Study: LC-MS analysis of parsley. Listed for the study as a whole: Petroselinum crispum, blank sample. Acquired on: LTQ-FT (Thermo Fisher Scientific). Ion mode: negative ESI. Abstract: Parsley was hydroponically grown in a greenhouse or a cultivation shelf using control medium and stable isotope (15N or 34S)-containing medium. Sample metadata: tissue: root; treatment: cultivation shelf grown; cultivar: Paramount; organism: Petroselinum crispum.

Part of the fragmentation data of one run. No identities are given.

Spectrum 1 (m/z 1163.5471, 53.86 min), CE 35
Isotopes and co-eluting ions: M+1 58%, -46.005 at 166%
over 40%: [1000.685, 1001.733, 1143.661]
10 to 40%: [981.730, 1062.906]
up to 10%: [1082.193, 1117.497, 1145.235]

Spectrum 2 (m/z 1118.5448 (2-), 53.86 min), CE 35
over 40%: [955.542, 956.530]
10 to 40%: [523.458]
up to 10%: [524.554, 937.465]

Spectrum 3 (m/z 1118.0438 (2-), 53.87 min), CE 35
over 40%: [955.524]
10 to 40%: [523.528]
up to 10%: [937.461]

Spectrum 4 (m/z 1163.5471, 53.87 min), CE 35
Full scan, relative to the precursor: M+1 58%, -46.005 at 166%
over 40%: [980.401, 1002.393, 1034.774, 1143.877, 1144.506]
10 to 40%: [496.228, 814.046, 852.499, 982.238, 982.922, 1000.007, 1102.155, 1103.094]

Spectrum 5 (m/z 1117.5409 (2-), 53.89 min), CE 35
over 40%: [955.537]
10 to 40%: [523.459]
up to 10%: [937.403]

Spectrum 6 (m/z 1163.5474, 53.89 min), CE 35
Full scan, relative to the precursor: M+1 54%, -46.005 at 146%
over 40%: [1001.227, 1143.420]
10 to 40%: [543.255, 861.522, 980.588, 981.839, 1145.357]
up to 10%: [482.181, 685.213, 740.305, 749.493, 838.781, 959.030, 999.506, 1001.937, 1034.348, 1050.879, 1064.013, 1102.042, 1142.623, 1144.696]

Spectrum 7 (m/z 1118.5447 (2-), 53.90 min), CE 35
over 40%: [955.547, 956.544]
10 to 40%: [523.442]
up to 10%: [524.541, 937.381, 938.587]

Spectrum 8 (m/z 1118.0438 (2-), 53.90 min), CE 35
over 40%: [955.527]
10 to 40%: [523.531]
up to 10%: [937.470, 956.593]

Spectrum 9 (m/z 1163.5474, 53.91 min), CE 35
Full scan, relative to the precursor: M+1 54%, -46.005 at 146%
over 40%: [1001.509, 1002.730, 1064.552, 1117.523, 1144.624]
10 to 40%: [813.479, 822.958, 912.426, 957.920, 967.152, 981.532, 998.289, 1076.446, 1143.522, 1146.080]
up to 10%: [938.698]

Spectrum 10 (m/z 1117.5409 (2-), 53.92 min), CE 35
over 40%: [955.520]
10 to 40%: [523.451]
up to 10%: [937.522]

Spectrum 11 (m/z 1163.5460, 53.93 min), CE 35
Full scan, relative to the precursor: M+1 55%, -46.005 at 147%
over 40%: [1001.444, 1143.495]
10 to 40%: [479.551, 687.140, 817.604, 981.454, 1082.268, 1142.714]
up to 10%: [545.330, 686.154, 833.272, 906.498, 958.797, 980.619, 999.519, 1063.463, 1118.557, 1145.000]

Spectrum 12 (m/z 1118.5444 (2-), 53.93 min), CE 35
over 40%: [955.527, 956.591]
10 to 40%: [523.486]
up to 10%: [524.542, 937.478]

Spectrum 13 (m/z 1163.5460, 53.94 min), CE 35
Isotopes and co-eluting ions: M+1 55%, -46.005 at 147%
over 40%: [847.430, 982.722, 1002.615]
10 to 40%: [728.349, 835.750, 1000.314, 1056.212, 1083.017, 1146.323]
up to 10%: [774.983, 818.667, 1009.336, 1118.853]

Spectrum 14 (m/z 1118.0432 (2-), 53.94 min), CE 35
over 40%: [955.521]
10 to 40%: [523.462]
up to 10%: [937.461]

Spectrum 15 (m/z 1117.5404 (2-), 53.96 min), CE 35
over 40%: [955.544]
10 to 40%: [523.545]
up to 10%: [937.492]

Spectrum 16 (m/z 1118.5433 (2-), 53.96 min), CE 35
over 40%: [955.541, 956.536]
10 to 40%: [523.474]
up to 10%: [524.559, 937.461]

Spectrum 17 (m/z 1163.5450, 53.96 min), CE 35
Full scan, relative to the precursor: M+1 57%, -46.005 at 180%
over 40%: [981.074, 1001.842, 1143.646]
10 to 40%: [543.027, 700.711, 959.539, 999.204, 1000.864, 1009.180, 1075.731, 1145.822]
up to 10%: [919.545, 981.694, 983.081]

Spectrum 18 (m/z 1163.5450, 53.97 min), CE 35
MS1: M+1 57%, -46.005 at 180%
over 40%: [982.396, 1002.188, 1084.593, 1144.267]
10 to 40%: [547.112, 1002.828, 1024.754, 1035.264, 1061.880, 1120.407, 1134.121, 1145.650, 1146.408]

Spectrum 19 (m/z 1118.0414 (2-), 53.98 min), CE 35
over 40%: [955.546]
10 to 40%: [523.532]
up to 10%: [937.504]

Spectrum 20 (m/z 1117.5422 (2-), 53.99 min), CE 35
over 40%: [955.510]
10 to 40%: [523.436]
up to 10%: [937.451]

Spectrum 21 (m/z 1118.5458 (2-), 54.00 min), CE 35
over 40%: [955.529, 956.548]
10 to 40%: [523.455]
up to 10%: [524.538, 937.514]

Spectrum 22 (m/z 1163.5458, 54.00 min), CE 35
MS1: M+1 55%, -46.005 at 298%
over 40%: [981.576, 1001.414, 1143.645]
10 to 40%: [523.231, 819.455, 893.052, 980.945, 1000.729, 1119.230]

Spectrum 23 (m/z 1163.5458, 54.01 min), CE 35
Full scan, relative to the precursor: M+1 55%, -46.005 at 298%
over 40%: [967.952, 982.650, 1002.276, 1014.457, 1102.591, 1134.560, 1140.269]
10 to 40%: [906.963, 1120.628]
up to 10%: [1144.310, 1146.485]

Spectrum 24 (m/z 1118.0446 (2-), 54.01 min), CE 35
over 40%: [955.527]
10 to 40%: [523.487]
up to 10%: [937.529]

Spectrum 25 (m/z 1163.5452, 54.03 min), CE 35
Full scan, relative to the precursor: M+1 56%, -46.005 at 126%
over 40%: [1001.532, 1143.408]
10 to 40%: [544.263, 683.329, 715.944, 892.388, 981.730, 999.305, 1000.582, 1101.305, 1104.474, 1119.433]
up to 10%: [959.284, 1013.445]

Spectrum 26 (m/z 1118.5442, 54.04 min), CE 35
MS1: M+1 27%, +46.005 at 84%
over 40%: [955.504, 956.532]
10 to 40%: [523.472]
up to 10%: [524.528, 937.446, 938.524]

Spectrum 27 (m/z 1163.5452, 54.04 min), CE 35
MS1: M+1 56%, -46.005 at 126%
over 40%: [789.036, 988.391, 1035.441, 1120.316, 1138.495, 1142.055, 1146.361]
10 to 40%: [608.483, 1002.309, 1003.488, 1016.430, 1072.252, 1134.250, 1144.741, 1149.604]
up to 10%: [911.599, 1075.943]

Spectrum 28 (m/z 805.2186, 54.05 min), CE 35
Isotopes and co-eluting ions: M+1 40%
over 40%: [761.229]

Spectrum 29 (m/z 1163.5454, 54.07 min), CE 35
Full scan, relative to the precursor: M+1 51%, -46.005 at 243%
over 40%: [1001.562, 1143.479]
10 to 40%: [484.028, 825.131, 932.608, 933.220, 984.353, 987.740, 1132.187, 1145.479]
up to 10%: [565.386, 731.498, 795.318, 813.253, 827.229, 928.129, 981.473, 1090.355, 1113.282]

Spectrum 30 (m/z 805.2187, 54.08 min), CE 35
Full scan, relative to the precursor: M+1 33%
over 40%: [761.288]
